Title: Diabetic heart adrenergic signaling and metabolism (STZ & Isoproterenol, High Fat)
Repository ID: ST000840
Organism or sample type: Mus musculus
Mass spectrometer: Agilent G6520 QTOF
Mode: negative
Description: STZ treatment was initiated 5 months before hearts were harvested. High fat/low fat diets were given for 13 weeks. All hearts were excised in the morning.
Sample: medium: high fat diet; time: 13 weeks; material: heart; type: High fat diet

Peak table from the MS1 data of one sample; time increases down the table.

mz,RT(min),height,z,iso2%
639.333,27.25,1.7e3,1,-
309.168,27.25,1.7e3,-,-
697.288,27.25,1.0e3,-,-
581.350,27.25,9.6e2,-,-
383.061,27.25,8.7e2,-,-
227.197,27.27,4.0e3,1,-
353.193,27.27,1.2e3,-,-
557.447,27.29,4.2e3,-,-
279.157,27.29,1.2e3,-,-
297.147,27.29,1.2e3,-,-
599.302,27.29,1.1e3,-,-
253.213,27.29,9.5e2,-,-
462.252,27.29,8.7e2,-,-
603.950,27.30,2.0e3,-,-
360.119,27.30,9.6e2,-,-
563.056,27.30,8.4e2,-,-
445.124,27.34,2.6e3,-,-
311.162,27.35,3.4e3,-,-
303.227,27.35,3.4e3,1,-
327.227,27.35,2.7e3,1,-
359.112,27.35,2.7e3,1,-
558.450,27.35,1.9e3,-,-
923.487,27.37,4.4e3,1,-
241.213,27.37,2.9e3,-,-
531.431,27.37,1.1e3,-,-
435.260,27.37,9.5e2,-,-
357.081,27.37,8.8e2,-,-
391.272,27.39,1.1e3,-,-
447.270,27.39,1.1e3,-,-
409.228,27.40,2.7e3,1,18
461.253,27.40,2.2e3,-,-
337.198,27.40,1.6e3,-,-
446.126,27.40,1.1e3,-,-
379.065,27.42,1.6e3,-,-
329.242,27.42,1.5e3,-,-
305.241,27.42,1.3e3,-,-
381.223,27.42,8.5e2,-,-
828.975,27.44,1.8e3,-,-
599.308,27.44,1.5e3,-,-
307.188,27.44,1.5e3,-,-
176.042,27.44,1.2e3,-,-
778.278,27.44,1.1e3,-,-
463.106,27.44,9.3e2,-,-
275.102,27.44,8.5e2,-,-
487.268,27.44,8.1e2,-,-
543.090,27.45,4.3e3,1,39
445.122,27.45,3.5e3,-,-
699.301,27.45,2.7e3,1,-
427.129,27.45,1.9e3,1,-
485.075,27.45,1.9e3,1,-
524.270,27.45,1.6e3,1,-
593.118,27.45,1.5e3,1,63
461.743,27.45,9.3e2,-,-
569.086,27.45,9.0e2,1,-
579.067,27.47,2.7e3,1,60
487.073,27.47,2.1e3,1,-
339.193,27.47,2.1e3,1,-
679.288,27.47,9.7e2,-,-
539.134,27.49,9.5e2,-,-
351.212,27.50,1.1e3,-,-
332.261,27.50,9.1e2,-,-
435.252,27.50,8.9e2,-,-
715.168,27.50,8.2e2,-,-
777.274,27.52,2.3e3,-,-
433.287,27.52,1.9e3,-,-
1112.966,27.52,1.1e3,-,-
321.202,27.54,1.4e3,-,-
395.245,27.54,1.3e3,-,-
556.315,27.55,1.9e3,-,-
949.501,27.55,1.3e3,1,-
307.257,27.55,1.2e3,-,-
487.275,27.55,1.0e3,-,-
469.936,27.55,8.4e2,-,-
269.244,27.57,1.7e3,-,-
478.190,27.57,1.2e3,-,-
289.053,27.57,9.9e2,-,-
176.042,27.62,1.3e3,-,-
531.429,27.62,8.8e2,1,-
461.259,27.64,1.3e3,-,-
462.254,27.64,9.3e2,-,-
260.915,27.64,8.2e2,-,-
653.082,27.65,9.8e2,1,76
714.177,27.65,9.7e2,-,-
213.007,27.65,8.7e2,-,-
393.234,27.67,3.3e3,1,-
533.446,27.67,1.7e3,1,-
194.904,27.69,3.5e3,-,-
478.285,27.69,9.2e2,-,-
430.965,27.70,1.1e3,-,-
247.038,27.70,9.1e2,-,-
407.269,27.70,8.8e2,-,-
311.162,27.72,1.1e3,-,-
309.272,27.74,1.1e3,-,-
419.249,27.74,9.5e2,-,-
332.264,27.75,1.0e3,-,-
693.959,27.77,1.2e3,-,-
639.199,27.77,1.0e3,-,-
560.466,27.78,3.2e3,-,-
857.498,27.80,1.6e3,-,-
462.261,27.80,9.3e2,-,-
